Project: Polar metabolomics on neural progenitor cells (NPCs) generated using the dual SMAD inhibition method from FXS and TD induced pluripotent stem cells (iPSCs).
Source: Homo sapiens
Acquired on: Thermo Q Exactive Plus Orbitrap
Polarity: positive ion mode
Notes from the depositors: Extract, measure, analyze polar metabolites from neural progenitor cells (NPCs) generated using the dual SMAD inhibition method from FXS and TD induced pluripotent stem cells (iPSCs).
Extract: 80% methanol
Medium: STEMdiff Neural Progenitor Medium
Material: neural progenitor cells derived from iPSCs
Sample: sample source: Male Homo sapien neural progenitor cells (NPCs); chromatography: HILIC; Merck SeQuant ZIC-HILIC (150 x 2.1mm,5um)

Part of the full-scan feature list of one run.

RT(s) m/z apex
273 220.133 4.7e5
273 264.082 3.3e5
273 272.185 2.5e5
273 145.097 1.7e5
273 138.055 1.1e5
273 313.176 9.0e4
273 220.016 7.9e4
273 522.597 6.9e4
273 227.200 5.8e4
273 144.077 5.0e4
273 147.055 4.3e4
275 166.072 4.8e5
275 186.222 1.2e5
275 533.443 7.4e4
275 277.128 6.6e4
276 215.154 6.0e5
276 172.112 3.6e5
276 155.154 3.5e5
276 139.123 3.0e5
276 200.143 2.7e5
276 149.074 2.5e5
276 279.093 2.0e5
276 138.103 1.6e5
276 197.165 1.6e5
276 243.185 1.5e5
276 98.080 1.4e5
276 213.160 1.3e5
276 185.111 1.1e5
276 128.143 9.4e4
276 268.212 7.9e4
276 136.048 7.4e4
276 189.114 7.3e4
276 88.048 7.2e4
276 182.190 6.9e4
276 198.128 5.4e4
276 270.102 5.3e4
277 115.063 7.7e4
277 220.224 5.5e4
277 275.075 4.4e4
279 237.090 4.9e5
279 306.264 2.4e5
280 146.081 2.5e5
280 200.092 1.1e5
280 326.146 7.4e4
280 131.082 6.7e4
280 377.229 6.3e4
280 236.050 5.9e4
282 192.087 1.7e5
282 261.121 1.2e5
282 176.029 1.1e5
282 276.126 1.0e5
282 298.114 9.7e4
282 258.170 8.1e4
282 353.207 6.1e4
282 93.041 4.9e4
282 108.045 4.4e4
283 132.066 5.8e5
283 200.201 6.7e4
283 175.119 6.0e4
283 286.140 4.8e4
285 120.075 1.1e5
285 174.076 1.0e5
285 488.394 8.1e4
285 400.887 6.9e4
285 198.124 6.0e4
285 448.290 5.0e4
286 166.079 3.5e5
286 166.064 1.5e5
286 226.024 1.2e5
286 182.081 1.0e5
286 350.121 9.2e4
286 192.102 8.6e4
286 93.070 7.2e4
286 217.118 6.4e4
286 122.060 4.9e4
286 127.050 4.8e4
287 144.081 5.4e5
287 215.139 1.2e5
287 180.138 1.1e5
287 397.111 1.1e5
287 105.074 9.0e4
287 121.077 8.6e4
287 387.271 7.9e4
287 186.076 7.5e4
287 168.065 6.0e4
287 203.107 5.8e4
287 703.574 4.7e4
289 149.060 6.1e5
289 131.049 5.5e5
289 107.049 5.1e5
289 91.055 3.0e5
289 387.195 2.5e5
289 193.095 2.1e5
289 156.065 2.0e5
289 167.084 2.0e5
289 148.087 1.7e5
289 146.118 1.2e5
289 244.063 1.1e5
289 176.143 6.7e4
289 177.113 6.5e4
